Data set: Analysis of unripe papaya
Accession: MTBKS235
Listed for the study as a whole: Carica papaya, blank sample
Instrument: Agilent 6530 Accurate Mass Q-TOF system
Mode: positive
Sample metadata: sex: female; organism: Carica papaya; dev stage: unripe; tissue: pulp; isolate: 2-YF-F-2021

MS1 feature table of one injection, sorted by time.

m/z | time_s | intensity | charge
158.002 | 856 | 2.2e3 | -
231.170 | 858 | 1.6e3 | -
59.050 | 859 | 2.9e3 | -
135.102 | 859 | 2.0e3 | -
143.001 | 860 | 2.5e3 | -
128.025 | 860 | 1.5e3 | -
256.188 | 861 | 1.8e3 | -
135.101 | 861 | 1.4e3 | -
130.966 | 862 | 1.5e3 | -
256.191 | 862 | 1.8e3 | -
140.954 | 863 | 1.5e3 | -
182.973 | 870 | 1.5e3 | -
223.988 | 871 | 1.5e3 | -
155.154 | 873 | 3.0e3 | -
158.965 | 874 | 4.4e3 | -
419.244 | 878 | 2.9e3 | -
149.950 | 878 | 2.2e3 | -
151.035 | 879 | 4.6e3 | -
96.961 | 880 | 1.4e3 | -
112.005 | 880 | 2.0e3 | -
140.954 | 881 | 1.4e3 | -
385.234 | 882 | 3.2e3 | -
168.051 | 882 | 2.7e3 | -
112.006 | 884 | 2.0e3 | -
151.950 | 884 | 1.5e3 | -
419.247 | 885 | 2.7e3 | 1
122.964 | 885 | 2.2e3 | -
158.964 | 887 | 4.6e3 | -
122.963 | 889 | 2.1e3 | -
182.974 | 891 | 1.4e3 | -
152.038 | 892 | 1.4e3 | -
143.003 | 892 | 2.2e3 | -
151.038 | 893 | 4.8e3 | -
158.967 | 893 | 3.7e3 | -
135.101 | 893 | 1.5e3 | -
140.953 | 894 | 1.6e3 | -
365.121 | 894 | 1.6e3 | -
84.963 | 894 | 2.8e3 | -
419.245 | 894 | 1.8e3 | -
182.976 | 895 | 1.4e3 | -
122.964 | 896 | 2.0e3 | -
158.002 | 896 | 2.0e3 | -
312.166 | 901 | 3.1e3 | 1
149.952 | 905 | 2.1e3 | -
223.988 | 905 | 1.6e3 | -
223.989 | 910 | 1.5e3 | -
149.953 | 914 | 2.3e3 | -
418.242 | 914 | 1.8e3 | -
182.974 | 914 | 1.6e3 | -
223.988 | 916 | 1.6e3 | -
149.045 | 917 | 1.5e3 | -
158.964 | 917 | 4.0e3 | -
254.175 | 918 | 3.0e3 | 1
143.001 | 919 | 2.5e3 | -
151.035 | 919 | 4.3e3 | -
125.988 | 920 | 3.2e3 | -
111.010 | 923 | 2.2e3 | -
223.988 | 923 | 1.7e3 | -
59.049 | 924 | 1.4e3 | -
151.950 | 926 | 1.7e3 | -
151.035 | 927 | 4.7e3 | -
391.158 | 928 | 4.4e3 | -
168.050 | 928 | 3.1e3 | -
666.294 | 930 | 2.5e3 | 1
158.002 | 931 | 2.2e3 | -
158.004 | 931 | 1.9e3 | -
158.003 | 935 | 1.6e3 | -
151.036 | 937 | 4.2e3 | -
114.091 | 937 | 2.1e3 | -
152.069 | 937 | 2.0e3 | -
158.002 | 937 | 1.9e3 | -
158.964 | 939 | 4.0e3 | -
223.988 | 940 | 1.9e3 | -
127.024 | 940 | 4.7e3 | -
344.229 | 941 | 4.1e3 | -
168.050 | 941 | 2.5e3 | -
84.960 | 947 | 3.6e3 | -
922.010 | 948 | 2.3e3 | 1
259.199 | 950 | 1.5e3 | -
220.169 | 951 | 1.8e3 | -
239.186 | 951 | 1.5e3 | -
140.953 | 951 | 1.6e3 | -
504.244 | 952 | 1.6e3 | -
223.990 | 955 | 1.7e3 | -
274.201 | 955 | 2.0e3 | -
288.147 | 955 | 1.9e3 | -
158.964 | 957 | 3.9e3 | -
258.199 | 963 | 2.2e3 | -
149.955 | 967 | 1.6e3 | -
258.198 | 967 | 1.6e3 | -
223.992 | 967 | 1.6e3 | -
441.144 | 968 | 3.5e3 | -
117.089 | 969 | 1.4e3 | -
168.050 | 970 | 3.1e3 | -
223.988 | 970 | 1.9e3 | -
420.187 | 970 | 2.3e3 | -
274.203 | 971 | 1.6e3 | -
193.143 | 971 | 4.0e3 | -
117.092 | 971 | 1.6e3 | -
59.050 | 972 | 1.7e3 | -
922.010 | 972 | 4.3e3 | -
151.035 | 973 | 4.8e3 | -
143.003 | 973 | 2.1e3 | -
122.966 | 973 | 1.7e3 | -
143.001 | 974 | 2.0e3 | -
188.092 | 974 | 1.9e3 | -
223.987 | 974 | 1.7e3 | -
140.954 | 974 | 1.5e3 | -
151.949 | 976 | 1.4e3 | -
182.970 | 978 | 1.4e3 | -
223.990 | 979 | 1.8e3 | -
149.044 | 980 | 2.4e3 | -
158.003 | 980 | 1.9e3 | -
158.963 | 981 | 3.4e3 | -
238.070 | 982 | 4.9e3 | -
151.948 | 983 | 1.5e3 | -
125.986 | 983 | 3.8e3 | -
257.196 | 984 | 3.7e3 | -
149.953 | 984 | 2.1e3 | -
223.989 | 984 | 1.5e3 | -
149.046 | 986 | 3.0e3 | -
149.043 | 986 | 2.4e3 | -
158.965 | 986 | 3.4e3 | -
257.191 | 987 | 3.1e3 | -
158.963 | 987 | 3.0e3 | -
149.046 | 988 | 2.2e3 | -
257.195 | 988 | 2.9e3 | 1
117.092 | 989 | 1.4e3 | -
223.989 | 989 | 1.7e3 | -
127.024 | 989 | 4.6e3 | -
158.963 | 990 | 3.6e3 | -
310.185 | 991 | 2.2e3 | 1
131.107 | 991 | 1.9e3 | -
315.141 | 991 | 2.2e3 | -
136.076 | 994 | 2.4e3 | -
433.283 | 994 | 1.7e3 | -
158.965 | 996 | 3.3e3 | -
125.986 | 999 | 3.7e3 | -
149.045 | 1000 | 2.9e3 | -
257.195 | 1002 | 1.4e3 | -
193.142 | 1003 | 1.9e3 | -
143.001 | 1004 | 2.7e3 | -
158.002 | 1005 | 1.7e3 | -
140.953 | 1005 | 1.4e3 | -
223.988 | 1006 | 1.6e3 | -
112.007 | 1007 | 1.8e3 | -
149.047 | 1008 | 2.4e3 | -
131.106 | 1008 | 3.0e3 | -
310.186 | 1009 | 3.5e3 | 1
230.104 | 1009 | 2.0e3 | -
315.140 | 1009 | 3.5e3 | -
331.118 | 1009 | 1.8e3 | -
158.001 | 1011 | 1.6e3 | -
223.986 | 1011 | 1.4e3 | -
476.306 | 1014 | 5.1e3 | -
158.964 | 1014 | 3.3e3 | -
122.965 | 1014 | 1.7e3 | -
158.003 | 1014 | 1.7e3 | -
149.953 | 1015 | 1.8e3 | -
112.007 | 1016 | 1.6e3 | -
158.965 | 1017 | 3.3e3 | -
419.254 | 1017 | 1.5e3 | 1
158.002 | 1018 | 1.7e3 | -
193.141 | 1018 | 1.6e3 | -
223.989 | 1019 | 1.9e3 | -
122.964 | 1021 | 1.8e3 | -
266.173 | 1022 | 2.1e3 | 2
111.010 | 1022 | 1.8e3 | -
151.035 | 1026 | 4.8e3 | -
182.968 | 1029 | 1.4e3 | -
112.007 | 1031 | 2.0e3 | -
520.334 | 1032 | 3.4e3 | -
149.953 | 1032 | 2.0e3 | -
158.002 | 1033 | 1.8e3 | -
168.050 | 1034 | 3.0e3 | -
140.954 | 1034 | 1.4e3 | -
223.989 | 1036 | 1.8e3 | -
122.964 | 1039 | 2.1e3 | -
158.965 | 1041 | 3.0e3 | -
355.260 | 1042 | 1.7e3 | 1
247.688 | 1043 | 3.6e3 | 2
151.035 | 1045 | 4.3e3 | -
84.960 | 1045 | 3.3e3 | -
182.974 | 1046 | 1.4e3 | -
564.359 | 1047 | 2.3e3 | -
223.989 | 1049 | 1.9e3 | -
239.182 | 1049 | 2.5e3 | -
158.002 | 1052 | 1.5e3 | -
127.024 | 1054 | 4.8e3 | -
182.968 | 1054 | 1.4e3 | -
223.991 | 1056 | 1.8e3 | -
374.144 | 1058 | 3.2e3 | -
486.255 | 1059 | 2.1e3 | 1
491.209 | 1059 | 2.6e3 | 1
325.221 | 1062 | 3.1e3 | -
158.001 | 1063 | 1.5e3 | -
111.010 | 1064 | 2.2e3 | -
223.988 | 1065 | 1.9e3 | -
182.966 | 1067 | 1.4e3 | -
158.003 | 1067 | 1.5e3 | -
325.219 | 1069 | 2.0e3 | -
97.966 | 1069 | 1.6e3 | -
111.008 | 1069 | 1.8e3 | -
232.118 | 1072 | 2.8e3 | -
923.017 | 1073 | 1.4e3 | -
550.325 | 1075 | 1.5e3 | -
158.000 | 1079 | 1.4e3 | -
379.097 | 1081 | 2.3e3 | -
379.091 | 1082 | 2.3e3 | -
395.072 | 1082 | 1.9e3 | -
395.069 | 1082 | 2.1e3 | -
149.949 | 1082 | 1.4e3 | -
127.024 | 1084 | 4.5e3 | -
149.044 | 1084 | 4.0e3 | -
172.131 | 1086 | 1.5e3 | -
158.965 | 1086 | 3.1e3 | -
149.952 | 1086 | 1.9e3 | -
149.044 | 1088 | 4.5e3 | -
125.986 | 1091 | 4.0e3 | -
396.187 | 1093 | 2.5e3 | 1
168.051 | 1094 | 2.3e3 | -
122.964 | 1094 | 1.9e3 | -
168.050 | 1095 | 2.8e3 | -
149.044 | 1095 | 4.1e3 | -
112.006 | 1096 | 1.7e3 | -
223.991 | 1097 | 1.4e3 | -
223.988 | 1099 | 1.6e3 | -
158.962 | 1099 | 2.5e3 | -
149.046 | 1099 | 4.4e3 | -
112.009 | 1099 | 1.6e3 | -
158.002 | 1100 | 1.7e3 | -
141.959 | 1101 | 5.2e3 | -
239.186 | 1101 | 1.8e3 | -
239.189 | 1103 | 2.2e3 | -
477.367 | 1103 | 1.8e3 | -
150.091 | 1103 | 3.9e3 | -
158.964 | 1104 | 2.7e3 | -
84.960 | 1104 | 3.6e3 | -
396.187 | 1105 | 4.9e3 | 1
149.953 | 1105 | 1.8e3 | -
340.198 | 1106 | 1.7e3 | 1
158.966 | 1106 | 2.5e3 | -
143.001 | 1106 | 2.5e3 | -
252.187 | 1108 | 1.4e3 | -
369.272 | 1109 | 1.6e3 | -
158.003 | 1109 | 1.4e3 | -
149.044 | 1109 | 4.0e3 | -
163.132 | 1112 | 1.9e3 | -
252.190 | 1112 | 1.8e3 | -
355.178 | 1112 | 1.7e3 | -
158.966 | 1114 | 2.2e3 | -
143.002 | 1114 | 2.2e3 | -
149.045 | 1117 | 4.3e3 | -
168.050 | 1117 | 2.6e3 | -
158.967 | 1117 | 2.6e3 | -
400.145 | 1117 | 1.5e3 | 1
457.121 | 1119 | 2.8e3 | -
158.967 | 1122 | 2.0e3 | -
112.008 | 1124 | 1.9e3 | -
345.131 | 1124 | 1.9e3 | -
324.202 | 1124 | 3.2e3 | -
329.156 | 1124 | 3.0e3 | -
145.122 | 1125 | 2.5e3 | -
182.975 | 1126 | 1.6e3 | -
158.002 | 1126 | 1.6e3 | -
163.133 | 1128 | 2.0e3 | -
158.965 | 1130 | 3.1e3 | -
183.194 | 1130 | 1.8e3 | -
112.007 | 1131 | 1.9e3 | -
223.989 | 1131 | 1.9e3 | -
207.158 | 1132 | 1.5e3 | -
158.002 | 1134 | 1.6e3 | -
149.953 | 1135 | 1.8e3 | -
158.006 | 1136 | 1.4e3 | -
151.036 | 1137 | 4.9e3 | -
183.193 | 1137 | 1.7e3 | -
158.965 | 1138 | 2.1e3 | -
158.968 | 1139 | 2.0e3 | -
141.958 | 1139 | 5.2e3 | -
404.261 | 1140 | 1.5e3 | -
403.259 | 1141 | 4.5e3 | -
158.965 | 1143 | 2.4e3 | -
158.967 | 1144 | 2.1e3 | -
122.964 | 1145 | 2.1e3 | -
212.165 | 1145 | 1.7e3 | -
383.263 | 1148 | 1.7e3 | -
182.187 | 1150 | 1.7e3 | -
223.989 | 1151 | 1.8e3 | -
149.045 | 1154 | 5.1e3 | -
149.955 | 1155 | 1.4e3 | -
149.952 | 1155 | 1.7e3 | -
168.050 | 1156 | 3.2e3 | -
158.004 | 1158 | 1.5e3 | -
149.045 | 1161 | 4.2e3 | -
223.989 | 1161 | 1.7e3 | -
143.001 | 1161 | 2.3e3 | -
158.966 | 1162 | 2.4e3 | -
217.106 | 1163 | 1.6e3 | -
182.967 | 1167 | 1.6e3 | -
185.112 | 1167 | 2.0e3 | -
127.025 | 1168 | 4.1e3 | -
97.969 | 1168 | 1.7e3 | -
185.116 | 1168 | 2.4e3 | -
127.024 | 1171 | 4.0e3 | -
141.959 | 1172 | 5.2e3 | -
182.974 | 1172 | 1.4e3 | -
182.971 | 1173 | 1.5e3 | -
198.942 | 1173 | 1.5e3 | -
185.113 | 1175 | 2.8e3 | -
223.989 | 1176 | 1.9e3 | -
101.096 | 1176 | 4.5e3 | -
108.074 | 1176 | 1.8e3 | -
158.966 | 1177 | 2.4e3 | -
185.116 | 1178 | 3.0e3 | -
158.964 | 1179 | 2.2e3 | -
197.118 | 1179 | 1.9e3 | -
165.138 | 1180 | 1.4e3 | -
168.050 | 1180 | 2.6e3 | -
410.203 | 1180 | 2.5e3 | -
158.967 | 1180 | 1.7e3 | -
141.958 | 1182 | 5.2e3 | -
143.002 | 1182 | 2.4e3 | -
149.953 | 1184 | 1.5e3 | -
241.203 | 1186 | 4.5e3 | -
122.964 | 1187 | 2.0e3 | -
171.100 | 1187 | 1.6e3 | -
158.966 | 1189 | 2.1e3 | -
171.103 | 1189 | 1.4e3 | -
180.159 | 1190 | 1.6e3 | -
149.952 | 1190 | 1.6e3 | -
152.038 | 1190 | 1.4e3 | -
127.024 | 1192 | 4.2e3 | -
84.960 | 1192 | 3.1e3 | -
415.152 | 1193 | 1.5e3 | -
164.135 | 1195 | 2.3e3 | -
158.966 | 1199 | 1.9e3 | -
158.001 | 1199 | 1.5e3 | -
129.054 | 1200 | 1.4e3 | -
309.226 | 1203 | 3.2e3 | -
224.181 | 1205 | 1.8e3 | -
182.970 | 1205 | 1.5e3 | -
224.184 | 1207 | 2.4e3 | -
112.007 | 1207 | 1.9e3 | -
97.969 | 1207 | 1.6e3 | -
129.052 | 1208 | 1.7e3 | -
223.989 | 1208 | 2.1e3 | -
361.044 | 1209 | 1.8e3 | -
149.952 | 1211 | 1.7e3 | -
359.048 | 1211 | 2.2e3 | -
168.050 | 1212 | 3.0e3 | -
158.968 | 1215 | 2.1e3 | -
223.987 | 1218 | 1.7e3 | -
129.054 | 1218 | 2.7e3 | -
129.052 | 1221 | 2.0e3 | -
103.956 | 1221 | 1.4e3 | -
223.988 | 1221 | 2.2e3 | -
151.035 | 1225 | 5.2e3 | -
183.078 | 1227 | 3.2e3 | -
127.024 | 1227 | 4.9e3 | -
158.967 | 1228 | 2.1e3 | -
112.007 | 1229 | 1.9e3 | -
223.988 | 1231 | 1.8e3 | -
143.001 | 1232 | 2.7e3 | -
111.010 | 1233 | 2.3e3 | -
158.966 | 1235 | 2.2e3 | -
122.964 | 1235 | 1.5e3 | -
97.969 | 1236 | 1.5e3 | -
223.989 | 1238 | 1.7e3 | -
151.030 | 1238 | 4.4e3 | -
922.010 | 1239 | 4.5e3 | 1
112.001 | 1239 | 2.1e3 | -
122.959 | 1239 | 1.4e3 | -
168.045 | 1239 | 2.3e3 | -
107.066 | 1239 | 1.9e3 | -
223.986 | 1239 | 1.8e3 | -
182.964 | 1239 | 1.4e3 | -
158.957 | 1240 | 2.1e3 | -
183.092 | 1240 | 3.8e3 | -
200.119 | 1241 | 2.5e3 | -
223.981 | 1241 | 1.8e3 | -
149.946 | 1241 | 1.5e3 | -
200.122 | 1241 | 2.1e3 | -
168.041 | 1241 | 2.7e3 | -
141.952 | 1242 | 4.7e3 | -
127.016 | 1243 | 4.2e3 | -
125.980 | 1243 | 3.6e3 | -
84.955 | 1243 | 2.7e3 | -
111.003 | 1243 | 1.9e3 | -
158.962 | 1243 | 2.0e3 | -
151.026 | 1244 | 4.3e3 | -
142.994 | 1244 | 2.0e3 | -
141.956 | 1244 | 4.3e3 | -
142.999 | 1245 | 1.5e3 | -
143.002 | 1245 | 1.7e3 | -
125.986 | 1247 | 3.7e3 | -
107.070 | 1248 | 1.7e3 | -
223.989 | 1249 | 2.0e3 | -
143.000 | 1249 | 2.1e3 | -
149.953 | 1250 | 1.5e3 | -
158.966 | 1250 | 1.9e3 | -
